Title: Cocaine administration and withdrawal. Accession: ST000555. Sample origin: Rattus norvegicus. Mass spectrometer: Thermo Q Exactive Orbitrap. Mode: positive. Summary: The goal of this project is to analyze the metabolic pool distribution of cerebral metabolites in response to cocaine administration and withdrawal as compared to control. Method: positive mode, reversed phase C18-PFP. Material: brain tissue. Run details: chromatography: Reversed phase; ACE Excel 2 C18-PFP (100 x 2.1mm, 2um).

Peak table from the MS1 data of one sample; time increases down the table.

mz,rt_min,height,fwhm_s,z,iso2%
492.2,4.44,3.8e4,2,-,-
643.9,4.44,3.7e4,2,-,-
839.8,4.44,2.9e4,5,-,-
187.0,4.44,1.0e5,41,-,-
496.0,4.44,8.4e4,2,1,-
290.2,4.44,5.8e4,2,-,-
951.5,4.44,3.5e4,3,-,-
774.9,4.44,3.4e4,2,-,-
86.6,4.44,3.4e4,3,-,-
783.3,4.44,3.3e4,3,-,-
283.3,4.44,3.0e4,4,-,-
901.5,4.44,2.9e4,4,-,-
793.5,4.44,2.7e4,4,-,-
508.2,4.45,5.7e4,3,-,-
775.7,4.45,4.9e4,3,-,-
946.2,4.45,4.9e4,3,1,-
845.3,4.45,4.3e4,4,-,-
790.5,4.45,3.5e4,3,-,-
847.9,4.45,3.5e4,8,1,-
851.1,4.45,3.4e4,2,-,-
932.8,4.45,3.1e4,2,-,-
901.9,4.45,3.1e4,5,-,-
236.0,4.45,3.0e4,4,-,-
807.3,4.45,2.9e4,4,-,-
490.0,4.45,2.9e4,3,-,-
671.8,4.45,2.9e4,2,-,-
780.8,4.45,2.9e4,3,-,-
769.3,4.45,2.7e4,4,-,-
658.5,4.45,2.7e4,2,-,-
885.5,4.45,2.7e4,3,-,-
670.0,4.46,8.4e4,2,1,-
770.1,4.46,6.0e4,3,1,-
507.0,4.46,5.7e4,2,-,-
896.7,4.46,5.1e4,3,-,-
803.7,4.46,4.8e4,3,-,-
788.7,4.46,4.4e4,3,1,-
938.5,4.46,3.9e4,3,-,-
502.8,4.46,3.8e4,3,-,-
880.5,4.46,3.7e4,5,-,-
870.2,4.46,3.5e4,2,-,-
790.9,4.46,3.3e4,3,-,-
777.1,4.46,3.2e4,2,-,-
778.4,4.46,3.1e4,3,-,-
932.3,4.46,3.1e4,11,1,-
944.1,4.46,3.1e4,5,-,-
872.9,4.46,3.0e4,5,1,-
927.2,4.46,2.9e4,3,-,-
825.2,4.46,2.9e4,4,-,-
810.6,4.46,2.9e4,3,-,-
898.3,4.46,2.7e4,3,-,-
247.1,4.46,1.1e5,2,-,-
808.9,4.46,7.2e4,2,-,-
865.9,4.46,6.1e4,4,-,-
684.6,4.46,5.3e4,2,-,-
464.6,4.46,4.9e4,3,-,-
518.1,4.46,4.6e4,3,-,-
500.6,4.46,4.5e4,2,-,-
883.8,4.46,4.2e4,2,-,-
891.8,4.46,3.9e4,3,-,-
519.3,4.46,3.8e4,4,-,-
721.9,4.46,3.5e4,2,-,-
702.3,4.46,3.1e4,3,-,-
989.7,4.46,3.1e4,3,-,-
686.6,4.46,2.9e4,3,1,-
505.5,4.46,2.7e4,2,-,-
449.3,4.47,8.0e4,2,1,-
797.8,4.47,7.7e4,3,1,-
224.4,4.47,7.5e4,4,-,-
803.3,4.47,6.7e4,2,1,-
865.4,4.47,5.9e4,2,1,-
255.2,4.47,5.6e4,3,-,-
811.5,4.47,4.4e4,4,1,-
816.2,4.47,4.3e4,3,-,-
887.7,4.47,4.0e4,2,-,-
878.8,4.47,3.9e4,3,1,-
815.1,4.47,3.8e4,3,-,-
902.6,4.47,3.7e4,2,-,-
284.0,4.47,3.7e4,4,-,-
816.9,4.47,3.6e4,3,1,-
470.7,4.47,3.6e4,2,-,-
883.0,4.47,3.3e4,2,-,-
820.9,4.47,3.1e4,3,1,-
772.2,4.47,2.7e4,3,-,-
210.2,4.48,9.1e4,3,-,-
830.7,4.48,5.1e4,3,-,-
818.2,4.48,4.9e4,4,1,-
885.0,4.48,4.5e4,3,-,-
931.8,4.48,4.3e4,5,-,-
841.5,4.48,3.7e4,3,-,-
384.1,4.48,3.6e4,4,-,-
516.1,4.48,2.9e4,2,-,-
208.4,4.49,8.4e4,3,-,-
529.0,4.49,5.5e4,4,-,-
231.2,4.49,5.4e4,3,-,-
699.1,4.49,5.2e4,3,-,-
448.9,4.49,4.8e4,2,-,-
868.9,4.49,4.4e4,5,-,-
258.0,4.49,4.3e4,3,-,-
433.4,4.49,4.2e4,2,-,-
525.4,4.49,3.8e4,2,-,-
524.5,4.49,3.7e4,3,-,-
432.4,4.49,3.6e4,3,-,-
511.6,4.49,3.0e4,3,-,-
340.0,4.49,2.8e4,3,-,-
809.9,4.49,2.8e4,4,-,-
871.9,4.49,2.7e4,2,-,-
208.1,4.49,8.4e4,3,-,-
540.1,4.49,7.2e4,2,-,-
268.0,4.49,4.4e4,4,-,-
522.7,4.49,3.7e4,3,-,-
918.4,4.49,3.1e4,3,-,-
992.1,4.50,5.2e4,2,-,-
541.3,4.50,4.1e4,2,-,-
886.8,4.50,3.3e4,5,-,-
552.4,4.51,4.0e4,3,-,-
542.5,4.51,3.7e4,3,-,-
533.7,4.51,3.5e4,3,-,-
213.0,4.51,3.3e4,4,-,-
728.5,4.51,3.1e4,2,-,-
389.4,4.51,2.8e4,4,-,-
527.1,4.51,2.8e4,3,-,-
538.3,4.51,3.0e4,3,-,-
332.0,4.51,2.7e4,3,-,-
970.4,4.52,5.5e4,3,-,-
553.5,4.52,5.1e4,2,1,-
551.4,4.52,4.1e4,3,-,-
314.2,4.52,3.6e4,3,-,-
926.3,4.52,3.4e4,4,-,-
212.1,4.52,3.2e4,7,-,-
537.9,4.52,2.8e4,3,-,-
561.9,4.53,6.6e4,2,-,-
331.0,4.53,5.4e4,3,-,-
549.2,4.53,3.5e4,4,-,-
984.0,4.53,2.7e4,3,-,-
192.2,4.53,1.1e5,2,-,-
573.1,4.53,1.0e5,2,1,-
200.9,4.53,7.9e4,37,-,-
896.8,4.53,6.6e4,4,1,-
206.9,4.53,5.6e4,25,-,-
261.2,4.53,5.4e4,3,-,-
239.1,4.53,3.6e4,5,-,-
569.0,4.53,3.6e4,2,1,-
919.3,4.53,3.4e4,3,-,-
80.3,4.53,2.8e4,48,-,-
892.3,4.54,5.5e4,3,-,-
584.0,4.54,5.3e4,2,-,-
881.3,4.54,5.0e4,3,-,-
212.5,4.54,4.4e4,4,-,-
903.2,4.54,3.6e4,2,-,-
268.4,4.54,3.6e4,4,-,-
193.2,4.54,3.4e4,4,-,-
772.5,4.54,3.3e4,5,-,-
566.9,4.54,3.3e4,2,-,-
571.1,4.54,2.8e4,3,-,-
889.5,4.55,9.9e4,3,1,15
900.4,4.55,5.1e4,4,-,-
822.3,4.55,4.3e4,4,-,-
907.2,4.55,3.3e4,1,-,-
560.0,4.55,3.1e4,2,-,-
86.5,4.55,2.7e4,5,-,-
904.7,4.55,2.7e4,3,-,-
908.3,4.56,5.9e4,2,-,-
923.9,4.56,5.3e4,2,-,-
596.4,4.56,4.9e4,2,1,-
894.7,4.56,4.6e4,3,-,-
595.0,4.56,4.0e4,2,-,-
408.4,4.56,3.8e4,2,1,-
828.1,4.56,3.5e4,3,1,-
843.4,4.56,3.3e4,3,-,-
998.0,4.56,2.9e4,4,-,-
787.4,4.56,2.7e4,3,1,-
606.1,4.57,7.0e4,1,-,-
607.5,4.57,4.0e4,3,-,-
832.9,4.57,2.8e4,3,1,-
617.0,4.57,4.6e4,3,-,-
208.6,4.57,3.0e4,4,-,-
608.4,4.58,3.6e4,2,1,-
317.3,4.59,4.4e4,2,-,-
316.3,4.59,3.7e4,3,-,-
604.3,4.59,2.8e4,2,-,-
506.4,4.59,2.8e4,3,-,-
496.2,4.59,2.7e4,2,-,-
992.6,4.59,3.8e4,2,-,-
615.2,4.59,2.8e4,3,-,-
223.1,4.60,7.2e4,3,-,-
222.3,4.60,4.2e4,3,-,-
638.9,4.60,3.7e4,2,-,-
268.9,4.60,3.0e4,2,-,-
671.4,4.61,3.3e4,3,-,-
497.9,4.61,2.7e4,3,-,-
529.0,4.62,2.8e4,5,1,-
659.4,4.62,2.7e4,2,-,-
672.2,4.62,4.8e4,2,-,-
209.1,4.62,4.4e4,2,-,-
541.7,4.62,4.4e4,3,-,-
648.2,4.62,3.7e4,3,-,-
661.1,4.62,3.1e4,2,-,-
127.2,4.62,2.9e4,4,-,-
645.8,4.62,2.7e4,3,-,-
984.5,4.63,5.8e4,3,-,-
